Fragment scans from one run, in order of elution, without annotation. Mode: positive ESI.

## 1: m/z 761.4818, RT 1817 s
Mass:
124.9997 184.0729 185.0766 219.1737 687.5368
Abund:
1.9 100.0 13.2 12.1 1.3

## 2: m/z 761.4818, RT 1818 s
Mass:
179.1358 184.0167 185.0457 203.0784 219.1103 283.0465 403.2587 495.5871 505.0083 506.0515 520.1846 547.2358 574.5319 576.2546 620.5964 632.2861 663.5471 687.6451 688.4834 703.5490 743.1610 744.3518
Abund:
1.7 17.0 3.6 7.5 100.0 1.3 1.8 1.1 2.6 1.0 5.1 1.1 1.2 7.0 1.5 8.4 1.9 16.7 16.8 1.3 4.3 27.4

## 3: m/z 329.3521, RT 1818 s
Mass:
98.9841 174.9926 176.9890 187.1114 195.0365 241.1120 255.1163 268.2656 289.3240 323.3740
Abund:
100.0 16.7 9.5 8.8 14.3 4.7 12.5 6.7 5.2 5.0

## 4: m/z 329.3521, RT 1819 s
Mass:
147.1596 175.0532 177.0733 179.1480 183.1390 187.0521 189.1870 203.0298 239.1313 241.0471 243.0921 245.1283 251.0085 253.0019 255.1185 268.0941 283.1413 284.2436 287.2354 301.1908 311.0999 312.2058
Abund:
3.3 12.7 6.9 3.1 5.6 5.9 3.6 5.0 4.9 4.7 6.0 3.8 46.1 100.0 16.8 3.4 6.1 17.7 3.3 9.5 36.4 16.1

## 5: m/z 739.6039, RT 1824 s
Mass:
227.2383 309.9371 399.3033 445.0012 554.5338 581.3259 598.6594 619.7002 627.5039 634.6334 641.6771 665.2544 676.3832 678.6134 681.0424 694.7383 695.4479 696.5255 721.4987 722.2532 727.9546 730.8016
Abund:
22.0 19.1 24.8 21.2 29.2 34.7 32.7 25.7 15.4 16.5 100.0 62.3 20.5 18.4 27.5 16.0 16.1 18.5 54.1 56.8 15.9 51.4

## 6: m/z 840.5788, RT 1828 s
Mass:
207.9897 342.3182 482.2078 633.7059 655.5621 663.5602 681.6940 699.6794 704.7778 717.6039 742.6737 746.4374 753.6185 761.5334 779.5787 781.5792 782.5137 796.7142 797.5527 804.6104 810.5579 822.5803
Abund:
7.8 5.0 3.4 10.1 100.0 4.1 3.8 18.8 4.4 6.4 10.6 3.4 14.6 5.5 4.4 19.4 7.5 6.1 9.8 17.6 3.4 78.7

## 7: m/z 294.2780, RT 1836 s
Mass:
101.0354 149.1234 165.0341 170.1222 179.1245 181.1317 182.1419 189.1360 195.0726 210.1895 224.1842 231.1969 247.1639 249.2162 250.1590 252.1184 259.2459 263.0906 265.2567 266.3008 276.1331 277.2212
Abund:
4.5 4.8 5.6 18.6 4.7 4.3 6.5 5.7 7.5 9.4 3.9 5.7 5.9 6.9 3.6 7.4 22.7 9.2 6.4 3.7 100.0 86.1

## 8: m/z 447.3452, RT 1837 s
Mass:
99.1058 141.0815 149.0322 167.0419 233.0452 289.0771 307.1735 335.1629 349.3141 378.9830 387.1485 389.1392 391.1554 402.1264 404.6542 411.4918 429.2762 430.2373 431.1513
Abund:
1.7 8.0 2.1 1.6 5.2 17.7 2.6 8.4 2.9 1.5 1.0 2.1 1.7 3.2 1.7 2.3 100.0 10.3 4.2

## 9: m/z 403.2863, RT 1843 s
Mass:
170.0507 175.1855 176.1556 198.2109 200.1952 204.0725 206.0536 218.2585 254.2066 258.1753 264.3188 272.2988 276.2749 320.2317 329.2654 356.4279 366.3569 367.3465 384.3686 385.3539 386.2684 387.0258
Abund:
11.4 1.0 1.4 3.6 3.6 2.2 26.8 1.1 1.4 1.1 3.5 2.0 1.3 49.8 2.5 1.5 18.1 4.0 32.0 8.4 100.0 1.4

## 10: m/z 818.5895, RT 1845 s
Mass:
184.0030 370.0964 455.3017 533.9474 553.2031 582.4271 633.5657 634.2933 677.5905 695.6150 720.4121 731.5231 732.2366 733.2267 756.8762 758.4633 759.4883 774.3309 775.5798 782.6210 800.5992 801.6869
Abund:
5.2 4.7 3.6 7.0 5.3 8.3 57.7 9.3 19.6 10.4 6.0 5.6 5.0 4.1 4.1 3.5 8.2 7.9 27.4 17.5 100.0 9.5

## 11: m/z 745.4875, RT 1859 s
Mass:
184.1152 203.0528 219.0742 504.0952 560.4393 604.5380 616.3557 647.6388 671.5092 672.4802 682.6367 686.5696 689.4088 700.3954 727.6702 728.5116
Abund:
1.0 6.4 100.0 1.8 2.1 1.8 1.1 2.9 2.6 14.2 1.3 1.2 4.0 2.0 10.0 34.8

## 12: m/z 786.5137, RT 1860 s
Mass:
171.1216 184.0730 186.9213 207.9979 208.0694 225.0949 305.1250 390.0959 499.6705 578.9139 645.4204 711.3736 726.3724 738.5479 743.3972
Abund:
4.8 100.0 4.8 14.7 10.7 9.1 6.1 5.5 4.7 5.1 16.2 5.0 15.0 4.7 30.4

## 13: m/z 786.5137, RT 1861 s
Mass:
183.9975 225.1406 305.1805 341.3911 395.3545 407.4443 433.3125 473.4324 557.3035 562.0166 562.6241 564.4163 628.2791 645.5478 663.6145 688.5504 699.6903 727.7576 730.5546 743.4232 768.5791 769.6960
Abund:
7.0 3.8 5.9 4.5 3.6 2.7 26.7 3.4 3.3 5.6 10.0 6.9 3.3 16.8 11.2 9.2 3.4 10.3 9.7 100.0 9.7 5.9

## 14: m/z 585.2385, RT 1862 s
Mass:
195.1131 227.2845 294.2270 312.3416 341.3662 433.3829 475.8870 497.4661 500.5081 505.4866 510.3921 521.5216 522.5165 527.3083 539.5739 540.5516 566.5428 567.3940 568.0359 568.7186 574.8310 576.7043
Abund:
8.4 7.4 11.1 7.3 16.6 8.3 9.1 7.5 7.2 6.6 6.9 100.0 69.6 7.9 47.9 21.8 9.3 28.0 8.5 9.8 6.8 67.5

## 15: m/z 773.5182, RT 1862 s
Mass:
133.0857 155.0104 184.0729 208.0337 208.0692 209.0728 219.1730 225.0953 275.0849 291.1062 292.1123 341.3045 342.3068 549.3418 615.3793 632.4075 647.3037 650.4217 713.3586 729.3772 730.3848 773.5200
Abund:
42.3 8.1 28.6 11.6 53.2 16.3 16.3 12.2 9.2 18.5 10.6 23.8 34.6 9.4 8.1 65.4 10.1 10.2 20.6 10.2 100.0 24.0

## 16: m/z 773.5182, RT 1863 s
Mass:
209.0290 219.2013 225.1039 310.2014 341.3566 342.4217 486.4023 548.6514 549.4771 553.9096 603.3616 624.6744 631.4586 632.4940 650.4867 675.6973 715.5039 729.5447 730.5265 731.3676 755.8496 756.6578
Abund:
3.1 3.5 9.4 2.3 8.4 3.3 2.2 5.9 26.1 4.5 2.5 2.3 2.2 18.4 7.7 19.6 2.4 4.7 100.0 3.5 9.5 84.9

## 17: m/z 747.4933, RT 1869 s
Mass:
95.0854 120.9663 124.9371 142.9477 163.1108 164.1140 184.0729 208.9693 219.1737 220.1771 221.1804 264.1312 339.7571 341.3030 389.0836 463.2188 464.2240 465.2336 627.5345 649.5132 681.1366 747.4886
Abund:
4.2 8.6 20.0 15.9 9.8 5.4 76.9 3.3 88.6 85.6 20.5 3.4 3.7 7.8 3.5 64.1 13.9 30.2 7.3 18.9 3.5 100.0

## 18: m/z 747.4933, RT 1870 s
Mass:
184.0549 219.0841 220.1421 221.1611 463.3622 465.3276 547.4636 562.3820 573.8394 603.4995 604.7439 606.6641 632.8467 648.6570 649.6190 662.1766 674.5848 703.2926 711.6831 728.5924 729.6494 730.5459
Abund:
6.9 22.7 20.8 4.7 13.1 2.4 2.2 3.4 2.3 9.0 12.7 2.8 2.5 4.7 100.0 3.5 3.8 4.9 3.6 4.8 17.3 15.0

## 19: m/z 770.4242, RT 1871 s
Mass:
206.0199 223.0262 341.3775 548.3496 627.7000 629.4668 647.4368 727.4426 728.5345 752.5723 753.4803
Abund:
4.2 11.6 3.7 20.0 1.1 16.4 10.4 100.0 1.2 1.3 5.7

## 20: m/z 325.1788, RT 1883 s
Mass:
123.1537 128.0317 135.0947 142.1410 156.1611 163.1737 170.1993 179.1861 184.1505 198.2547 212.2437 226.2477 227.2116 237.2725 251.1595 265.3328 269.2953 281.1873 289.3204 290.3120 307.2685 308.3161
Abund:
4.7 3.3 4.3 6.6 5.5 3.7 4.6 3.9 8.3 7.3 9.3 9.4 7.0 6.0 4.2 5.8 11.7 9.5 37.2 39.4 78.7 100.0

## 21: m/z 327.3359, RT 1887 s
Mass:
133.0463 139.1217 147.0677 174.9706 209.0353 211.2388 222.0607 235.1950 239.0022 242.2362 242.9616 245.2437 250.9552 263.2131 267.1698 271.1757 281.2347 285.2117 290.9441 299.3683 309.2811 318.2985
Abund:
2.0 1.8 2.8 11.1 2.4 9.9 1.8 2.1 3.2 2.1 1.9 1.9 100.0 4.0 9.6 4.5 13.8 6.2 1.8 3.7 12.2 2.3

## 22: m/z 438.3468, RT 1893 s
Mass:
259.1742 260.2555 300.2515 325.0116 354.7085 382.3294 392.2895 393.2995 394.1562 420.3047 421.4157
Abund:
1.0 1.9 1.1 1.8 1.2 1.9 24.0 100.0 2.2 10.9 4.8

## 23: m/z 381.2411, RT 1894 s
Mass:
159.1070 169.1774 221.1795 244.9286 263.2633 285.1969 309.2687 315.2260 322.3726 337.3769 363.2631 364.3341
Abund:
19.9 16.6 27.3 39.0 25.2 42.9 100.0 90.9 35.5 33.9 84.8 53.3

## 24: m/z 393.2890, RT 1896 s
Mass:
72.0959 114.0758 149.0515 150.0245 151.0278 154.9965 167.0582 168.0082 169.0180 239.1466 261.2161 262.2038 263.1332 279.1477 280.1742 281.1054 311.0055 333.1823 335.3382 337.2133 375.2598 375.9733
Abund:
6.5 20.4 86.1 49.4 19.4 9.9 6.3 8.9 11.2 7.2 8.1 11.6 17.6 18.9 84.9 100.0 9.5 7.8 7.2 7.6 75.1 9.0

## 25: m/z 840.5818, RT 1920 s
Mass:
91.0545 95.0854 110.0211 120.9659 124.9994 184.0728 195.2245 207.9974 252.7690 294.3145 321.8126 335.7932 341.3047 446.9315 520.5832 560.9427 606.1649 633.5798 655.5629 681.5106 766.9421 796.1980
Abund:
4.8 8.3 5.7 13.4 4.8 50.8 4.3 100.0 4.6 7.8 4.5 4.3 18.3 4.2 4.8 4.4 4.4 17.5 20.0 9.6 4.5 4.7

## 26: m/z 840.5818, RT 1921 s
Mass:
207.9352 341.3638 583.6995 622.6478 633.7384 653.5407 655.6311 656.4818 663.5829 673.4851 681.6215 699.6473 700.5190 740.6464 742.6387 753.5846 779.5305 781.5389 782.5050 797.6128 804.6837 822.5968
Abund:
9.4 4.0 4.3 3.7 6.3 3.9 100.0 6.7 7.2 4.1 5.7 22.2 4.0 16.2 16.5 17.2 6.6 7.6 5.8 6.2 14.5 66.9

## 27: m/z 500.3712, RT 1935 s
Mass:
254.0264 255.2101 289.3111 290.1348 325.2366 399.2421 410.4687 412.3954 415.3637 419.3529 429.3989 436.1848 437.4261 440.3799 442.4141 444.4942 455.3200 464.2757 465.3602 482.3352 483.3214 484.0016
Abund:
15.4 10.5 29.1 16.9 38.7 48.3 10.2 13.1 28.5 10.4 14.2 10.4 20.6 9.1 16.1 13.1 100.0 11.4 19.1 37.3 43.8 9.3

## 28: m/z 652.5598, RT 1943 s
Mass:
155.1512 159.1313 185.2187 255.1685 270.0511 283.1911 341.2970 342.2620 345.3454 368.2276 369.2907 384.2752 390.2649 490.4989 493.6767 506.4410 560.8261 578.5170 581.6100 582.6344 634.6039 635.6125
Abund:
28.5 25.9 36.8 28.4 41.7 30.7 59.1 100.0 30.2 69.7 24.9 45.0 24.2 26.5 32.8 25.9 24.1 30.4 34.7 31.7 57.7 66.8

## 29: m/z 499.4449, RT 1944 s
Mass:
90.8621 106.8765 171.8037 219.7494 243.9946 254.0405 267.1417 280.9837 289.1347 329.2441 338.0255 366.0203 407.8176 427.3647 428.2859 430.1920 491.8973
Abund:
2.3 3.1 2.1 2.7 1.9 55.9 2.5 2.1 100.0 2.9 3.5 11.0 2.5 2.7 6.5 2.5 2.2

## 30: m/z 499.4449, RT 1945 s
Mass:
159.0665 184.1863 189.0883 213.1582 254.0172 283.2437 289.1074 366.1937 367.3987 383.1486 409.4589 411.2398 414.2987 425.2084 436.3694 439.3452 441.3313 445.3152 455.4022 481.3533 482.3474 499.4408
Abund:
3.9 4.5 3.5 4.6 40.3 6.9 100.0 3.5 14.0 5.3 3.8 3.1 12.6 10.0 5.5 5.8 4.5 11.3 7.6 56.3 35.7 82.2

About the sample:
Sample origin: Mus musculus
Acquired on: LTQ Orbitrap Velos
Material: brain cortex
Strain: C57BL/6J
Treatment: mock (PBS)
Time: 1 days
Method: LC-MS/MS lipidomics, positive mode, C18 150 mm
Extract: MPLEx chloroform/methanol, lipid phase
Title: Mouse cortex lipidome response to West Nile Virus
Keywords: omics, lipidomics, WNV
Repository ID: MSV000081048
